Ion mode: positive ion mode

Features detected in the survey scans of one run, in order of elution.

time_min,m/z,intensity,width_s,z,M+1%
3.30,184.978,5.1e0,4,-,-
3.31,157.990,6.1e0,3,-,-
3.32,513.044,1.1e1,3,-,-
3.33,141.965,4.4e1,6,-,-
3.33,111.026,3.1e1,7,-,-
3.34,139.027,1.1e1,7,-,-
3.34,127.043,5.1e0,5,-,-
3.34,116.964,3.0e0,3,-,-
3.34,686.141,3.0e0,8,-,-
3.36,568.282,6.1e0,3,-,-
3.36,127.979,3.0e0,4,-,-
3.37,102.091,8.0e0,6,-,-
3.37,199.177,2.0e0,4,-,-
3.37,159.985,8.8e0,4,-,-
3.39,101.046,7.1e0,3,-,-
3.41,114.980,1.6e1,4,-,-
3.42,141.962,5.0e1,12,-,-
3.42,112.031,7.8e0,3,-,-
3.42,207.064,2.0e0,4,-,-
3.42,114.074,1.0e1,3,-,-
3.43,130.970,6.0e1,9,-,-
3.43,186.956,3.4e1,8,-,-
3.44,111.024,2.9e1,3,-,-
3.45,117.935,8.1e0,5,-,-
3.45,348.049,5.1e0,3,-,-
3.45,371.309,3.0e0,4,-,-
3.45,598.195,2.0e0,4,-,-
3.46,128.954,6.1e1,15,-,-
3.46,111.523,4.1e0,4,-,-
3.47,149.028,4.1e0,5,-,-
3.48,169.985,1.2e1,4,-,-
3.48,303.928,3.3e0,6,-,-
3.48,344.193,3.0e0,4,-,-
3.48,112.014,1.0e1,6,-,-
3.48,236.948,7.1e0,6,-,-
3.48,151.960,6.1e0,3,-,-
3.48,348.079,5.1e0,4,-,-
3.49,155.004,1.3e1,3,-,-
3.49,130.043,2.0e0,4,-,-
3.49,109.960,2.0e0,3,-,-
3.50,112.953,1.1e1,4,-,-
3.50,130.000,4.1e0,4,-,-
3.50,421.213,2.8e0,2,-,-
3.51,100.505,7.1e0,8,-,-
3.54,111.984,1.4e1,6,-,-
3.56,438.193,7.8e1,3,-,-
3.58,130.967,5.4e1,5,-,-
3.59,115.981,5.5e0,4,-,-
3.59,460.274,4.1e0,5,-,-
3.59,604.143,3.3e1,4,-,-
3.59,582.474,1.3e1,4,-,-
3.61,579.120,5.3e1,4,-,-
3.63,437.178,1.2e1,3,-,-
3.64,117.966,5.4e0,4,-,-
3.64,520.031,2.0e1,4,-,-
3.64,159.964,9.1e0,7,-,-
3.64,102.024,3.0e0,3,-,-
3.64,111.517,3.0e0,6,-,-
3.66,112.957,1.3e1,7,-,-
3.68,111.024,3.4e1,11,-,-
3.69,411.179,7.7e0,3,-,-
3.69,149.029,6.1e0,4,-,-
3.70,182.984,1.2e1,5,-,-
3.70,117.941,8.7e0,8,-,-
3.70,221.076,8.7e0,6,-,-
3.71,113.966,6.0e1,22,-,-
3.71,141.966,5.3e1,8,-,-
3.71,171.995,1.0e1,7,-,-
3.71,102.092,9.1e0,5,-,-
3.71,112.027,8.9e0,4,-,-
3.71,100.505,7.1e0,5,-,-
3.73,128.956,5.3e1,2,-,-
3.73,111.019,4.2e1,10,-,-
3.73,102.087,1.3e1,6,-,-
3.73,457.137,1.0e1,5,-,-
3.74,130.972,6.2e1,9,-,-
3.74,114.969,1.2e1,7,-,-
3.74,111.524,6.1e0,4,-,-
3.75,131.971,5.1e0,8,-,-
3.77,596.169,6.3e1,4,-,-
3.77,159.969,1.0e1,5,-,-
3.77,143.960,8.1e0,3,-,-
3.79,149.044,5.1e0,5,-,-
3.80,1162.304,5.2e1,6,-,-
3.80,681.070,4.6e1,3,-,-
3.80,635.562,1.2e1,4,2,109
3.80,1185.227,8.1e0,4,-,-
3.81,579.139,9.0e1,7,-,-
3.81,406.167,6.1e1,6,-,-
3.81,680.073,5.9e1,5,-,-
3.81,604.128,2.7e1,3,-,-
3.81,924.634,2.4e1,2,-,-
3.82,130.970,4.6e1,8,-,-
3.82,117.955,8.2e0,4,-,-
3.83,111.987,1.6e1,5,-,-
3.83,159.978,8.1e0,2,-,-
3.83,156.965,6.1e0,8,-,-
3.84,112.016,1.4e1,4,-,-
3.84,584.973,9.6e0,4,-,-
3.84,169.976,9.1e0,3,-,-
3.86,422.154,3.4e1,3,-,-
3.86,586.749,8.1e0,5,-,-
3.87,601.574,7.8e0,6,-,-
3.88,548.131,5.4e1,3,-,-
3.88,619.105,4.5e1,5,-,-
3.89,708.091,1.2e1,6,-,-
3.90,463.195,3.0e1,3,-,-
3.91,644.141,3.5e1,4,-,-
3.92,696.087,1.7e1,3,-,-
3.92,626.139,1.0e1,6,-,-
3.92,627.158,6.3e1,5,-,-
3.95,110.019,1.2e1,7,-,-
3.95,169.978,7.1e0,3,-,-
3.96,141.964,5.4e1,11,-,-
3.96,182.975,1.8e1,4,-,-
3.97,186.963,3.0e1,13,-,-
3.97,102.029,4.1e0,4,-,-
3.98,130.974,5.3e1,5,-,-
3.99,128.956,5.9e1,17,-,-
3.99,115.962,1.1e1,4,-,-
3.99,154.998,1.1e1,4,-,-
4.01,337.053,8.7e1,6,-,-
4.01,112.020,1.5e1,2,-,-
4.01,114.969,1.2e1,5,-,-
4.02,337.062,9.5e1,3,-,-
4.03,110.015,1.2e1,5,-,-
4.03,113.967,5.3e1,10,-,-
4.04,100.507,8.1e0,14,-,-
4.05,587.132,7.8e1,3,-,-
4.05,664.068,2.5e1,3,-,-
4.05,665.076,2.2e1,3,-,-
4.06,595.171,5.2e1,4,-,-
4.06,1294.200,1.5e1,3,-,-
4.08,111.016,2.6e1,5,-,-
4.08,156.973,6.6e0,3,-,-
4.10,111.985,1.4e1,6,-,-
4.10,163.111,6.1e0,4,-,-
4.11,143.961,1.0e1,6,-,-
4.12,141.963,4.7e1,4,-,-
4.12,113.961,3.6e1,5,-,-
4.12,548.050,2.7e1,2,-,-
4.14,149.049,5.1e0,5,-,-
4.15,788.111,4.1e0,5,-,-
4.16,1183.201,6.0e1,4,-,-
4.16,593.141,4.4e1,4,-,-
4.16,667.085,1.8e1,3,-,-
4.19,102.091,7.1e0,4,-,-
4.19,128.960,4.6e1,6,-,-
4.20,141.968,3.9e1,5,-,-
4.23,101.041,4.1e0,4,-,-
4.25,128.954,5.6e1,4,-,-
4.25,141.965,5.2e1,10,-,-
4.26,169.983,2.1e1,4,-,-
4.26,115.969,1.2e1,4,-,-
4.28,651.071,3.7e1,4,-,-
4.28,646.089,2.3e1,4,-,-
4.28,112.953,8.1e0,7,-,-
4.29,1244.253,5.7e1,3,-,-
4.32,111.981,1.6e1,5,-,-
4.33,113.966,6.6e1,23,-,-
4.33,817.228,1.1e1,4,-,-
4.33,117.949,9.1e0,4,-,-
4.34,186.959,3.3e1,8,-,-
4.35,115.965,1.3e1,7,-,-
4.36,128.956,5.9e1,12,-,-
4.36,147.055,1.1e1,3,-,-
4.36,100.506,1.0e1,6,-,-
4.38,179.074,5.2e1,4,-,-
4.40,900.089,1.5e1,3,-,-
4.41,421.089,1.7e1,3,-,-
4.41,763.570,1.0e1,3,-,-
4.41,801.172,3.9e1,3,-,-
4.41,683.121,1.9e1,4,-,-
4.41,177.052,1.7e1,5,-,-
4.42,841.145,5.9e1,3,-,-
4.42,143.964,1.3e1,3,-,-
4.43,341.083,7.1e0,4,-,-
4.44,171.996,1.0e1,5,-,-
4.45,149.041,6.8e0,4,-,-
4.46,169.986,1.2e1,3,-,-
4.46,111.021,4.9e1,37,-,-
4.46,736.776,2.7e1,2,-,-
4.46,112.966,1.6e1,3,-,-
4.47,141.964,5.2e1,5,-,-
4.47,496.232,2.3e1,3,-,-
4.49,130.969,5.8e1,26,-,-
4.49,149.030,7.0e0,3,-,-
4.51,612.205,7.1e0,3,-,-
4.53,655.128,7.1e0,2,-,-
4.53,115.986,5.3e0,5,-,-
4.54,130.972,6.9e1,3,-,-
4.55,110.015,1.5e1,4,-,-
4.56,113.967,6.9e1,3,-,-
4.56,147.044,1.3e1,6,-,-
4.56,102.096,8.8e0,4,-,-
4.57,159.963,1.7e1,5,-,-
4.57,787.209,7.0e1,5,-,-
4.58,757.211,8.9e1,4,-,-
4.59,115.957,1.1e1,7,-,-
4.60,128.954,6.4e1,14,-,-
4.60,110.031,6.1e0,7,-,-
4.61,140.985,6.1e0,2,-,-
4.62,145.934,1.3e1,6,-,-
4.62,102.092,1.2e1,2,-,-
4.63,114.973,1.4e1,8,-,-
4.65,520.199,8.9e1,3,-,-
4.65,593.155,8.6e1,4,-,-
4.65,111.982,1.9e1,6,-,-
4.66,117.968,5.1e0,4,-,-
4.68,147.044,6.6e1,4,-,-
4.68,114.074,9.1e0,6,-,-
4.68,113.966,6.4e1,11,-,-
4.69,141.964,5.1e1,7,-,-
4.72,130.971,8.8e1,7,-,-
4.73,182.985,2.3e1,4,-,-
4.74,339.077,9.2e1,4,-,-
4.74,186.964,3.2e1,6,-,-
4.74,100.510,1.5e1,13,-,-
4.78,145.936,1.5e1,6,-,-
4.78,788.233,7.1e0,4,-,-
4.81,111.019,5.8e1,3,-,-
4.81,112.021,1.9e1,6,-,-
4.81,758.728,1.1e1,3,-,-
4.82,141.965,4.7e1,6,-,-
4.82,595.172,4.3e1,9,-,-
4.82,933.235,5.1e0,3,-,-
4.84,147.052,3.9e1,4,-,-
4.85,110.020,1.8e1,4,-,-
4.85,817.213,1.2e1,5,-,-
4.85,117.938,7.6e0,5,-,-
4.86,1595.295,6.0e1,4,-,-
4.86,786.229,1.9e1,3,-,-
4.87,795.189,3.6e1,4,-,-
4.87,413.579,1.6e1,5,-,-
4.87,139.024,1.2e1,6,-,-
4.87,182.972,1.1e1,5,-,-
4.90,171.994,1.0e1,5,-,-
4.90,626.289,8.1e0,6,-,-
4.90,656.192,6.0e1,4,-,-
4.91,117.951,7.3e0,6,-,-
4.94,128.954,5.5e1,5,-,-
4.95,577.154,4.8e1,5,-,-
4.95,163.111,4.1e0,4,-,-
4.96,113.967,6.6e1,15,-,-
4.97,155.008,1.3e1,6,-,-
4.97,102.089,6.1e0,3,-,-
4.98,111.021,5.6e1,10,-,-
4.98,114.970,1.7e1,4,-,-
4.98,110.022,1.6e1,8,-,-
4.98,112.953,8.9e0,4,-,-
5.00,126.962,1.1e1,5,-,-
5.00,143.965,6.3e0,6,-,-
5.01,115.972,1.9e1,4,-,-
5.01,100.508,1.1e1,5,-,-
5.01,517.144,6.1e0,4,-,-
5.01,201.019,5.2e0,4,-,-
5.02,641.200,9.2e1,3,-,-
5.03,112.965,1.9e1,7,-,-
5.04,169.986,1.5e1,3,-,-
5.05,111.978,1.9e1,5,-,-
5.06,609.185,6.1e1,3,-,-
5.06,156.968,1.2e1,5,-,-
5.07,594.262,2.2e1,4,-,-
5.07,115.959,1.3e1,4,-,-
5.08,130.970,7.1e1,19,-,-
5.08,774.374,4.1e0,3,-,-
5.11,113.966,6.9e1,10,-,-
5.12,128.955,7.7e1,17,-,-
5.13,141.969,4.7e1,5,-,-
5.14,317.033,5.8e1,4,-,-
5.15,110.021,1.7e1,6,-,-
5.15,111.527,7.1e0,6,-,-
5.17,186.965,5.6e1,6,-,-
5.17,100.511,1.3e1,3,-,-
5.18,130.968,7.9e1,7,-,-
5.18,111.021,6.0e1,11,-,-
5.18,202.962,4.1e0,5,-,-
5.20,182.991,1.0e1,4,-,-
5.21,112.018,2.4e1,6,-,-
5.21,111.983,2.2e1,8,-,-
5.22,141.964,5.5e1,7,-,-
5.23,171.997,2.0e1,3,-,-
5.23,114.972,1.6e1,6,-,-
5.23,102.089,7.1e0,4,-,-
5.23,263.975,2.3e1,3,-,-
5.25,110.027,1.2e1,2,-,-
5.26,860.207,9.4e1,4,-,-
5.26,113.969,7.2e1,4,-,-
5.26,172.973,7.1e0,3,-,-
5.27,860.192,8.7e1,4,-,-
5.27,891.177,3.7e1,3,-,-
5.29,331.090,8.4e1,4,-,-
5.29,587.083,1.0e1,3,-,-
5.29,111.518,8.1e0,3,-,-
5.30,214.183,8.3e1,3,-,-
5.30,830.159,2.4e1,4,-,-
5.30,100.509,1.5e1,5,-,-
5.30,112.957,1.1e1,7,-,-
5.32,113.964,5.3e1,3,-,-
5.32,184.991,1.5e1,3,-,-
5.33,128.956,6.9e1,16,-,-
5.33,145.940,1.7e1,7,-,-
5.33,507.110,1.4e1,4,-,-
5.33,100.520,4.3e0,2,-,-
5.35,113.967,5.8e1,3,-,-
5.35,195.143,2.5e1,4,-,-
5.35,110.017,2.0e1,3,-,-
5.37,115.962,1.7e1,3,-,-
5.38,100.507,1.4e1,4,-,-
5.39,186.956,3.4e1,3,-,-
5.39,303.890,8.1e0,3,-,-
5.40,111.021,7.0e1,16,-,-
5.40,492.107,8.1e0,3,-,-
5.40,172.984,4.1e0,4,-,-
5.40,127.966,4.1e0,6,-,-
5.41,145.933,1.7e1,3,-,-
5.41,112.964,1.5e1,6,-,-
5.41,140.966,6.1e0,4,-,-
5.45,141.964,6.4e1,10,-,-
5.45,241.876,8.1e0,6,-,-
5.45,209.083,6.1e0,8,-,-
5.45,391.275,4.5e0,5,-,-
5.45,258.871,3.7e0,5,-,-
5.48,186.961,4.3e1,5,-,-
5.48,137.993,4.1e0,6,-,-
5.49,130.973,7.2e1,7,-,-
5.49,102.509,3.0e0,8,-,-
5.52,100.506,1.4e1,4,-,-
5.52,479.140,8.1e0,6,-,-
5.53,113.021,8.1e0,9,-,-
5.54,755.257,4.7e1,4,-,-
5.54,115.966,2.4e1,5,-,-
5.54,236.185,8.1e0,4,-,-
5.54,958.351,3.0e0,5,-,-
5.56,169.980,1.8e1,4,-,-
5.56,177.065,7.1e0,3,-,-
5.58,433.231,2.5e1,4,-,-
5.59,741.232,1.2e1,3,-,-
5.60,171.999,2.0e1,11,-,-
5.61,111.019,6.8e1,9,-,-
5.61,130.969,7.9e1,23,-,-
5.61,112.018,2.8e1,5,-,-
5.61,114.077,1.3e1,7,-,-
5.64,141.967,6.2e1,6,-,-
5.65,145.928,1.1e1,8,-,-
5.66,112.957,1.2e1,6,-,-
5.66,102.096,6.1e0,3,-,-
5.67,201.014,9.1e0,7,-,-
5.70,691.219,4.4e1,6,-,-
5.70,405.132,1.8e1,5,-,-
5.70,114.077,1.3e1,6,-,-
5.70,102.512,5.1e0,5,-,-
5.71,141.962,6.3e1,6,-,-
5.71,199.992,5.1e0,6,-,-
5.71,153.953,4.9e0,5,-,-
5.72,182.976,2.2e1,5,-,-
5.72,142.982,1.4e1,5,-,-
5.73,128.956,7.4e1,17,-,-
5.73,771.221,4.7e1,5,-,-
5.73,169.978,2.0e1,4,-,-
5.74,154.992,2.2e1,6,-,-
5.74,114.066,6.1e0,5,-,-
5.75,110.021,1.8e1,6,-,-
5.75,100.510,1.7e1,13,-,-
5.75,151.955,5.9e0,3,-,-
5.78,128.953,5.8e1,5,-,-
5.79,579.142,7.8e1,3,-,-
5.81,149.962,1.2e1,4,-,-
5.83,755.268,8.1e0,4,-,-
5.83,139.030,1.0e1,3,-,-
5.84,112.962,1.5e1,6,-,-
5.85,141.967,6.8e1,6,-,-
5.85,111.515,1.1e1,6,-,-
5.87,1052.373,4.1e0,4,-,-
5.89,121.034,1.9e1,4,-,-
5.89,236.157,1.1e1,3,-,-
5.91,775.235,1.5e1,4,-,-
5.93,1469.614,4.8e1,5,-,-
5.93,111.987,4.0e1,8,-,-
5.94,113.967,8.3e1,10,-,-
5.94,1483.816,6.1e0,4,-,-
5.94,112.523,6.1e0,5,-,-
5.95,1721.115,9.1e0,3,-,-
5.95,126.971,7.6e0,9,-,-
5.96,1158.404,4.1e0,3,-,-
5.97,128.953,6.6e1,6,-,-
5.97,208.950,7.1e0,4,-,-
5.99,241.901,1.2e1,5,-,-
5.99,142.962,7.8e0,5,-,-
6.00,114.078,8.1e0,5,-,-
6.00,111.984,2.6e1,4,-,-
6.02,130.971,8.3e1,36,-,-
6.02,114.968,1.1e1,4,-,-
6.03,102.028,5.2e0,4,-,-
6.03,144.977,4.1e0,5,-,-
6.04,699.203,7.6e1,4,-,-
6.04,117.930,7.1e0,5,-,-
6.04,1491.058,5.1e0,6,-,-
6.06,111.988,3.8e1,3,-,-
6.06,171.997,1.7e1,5,-,-
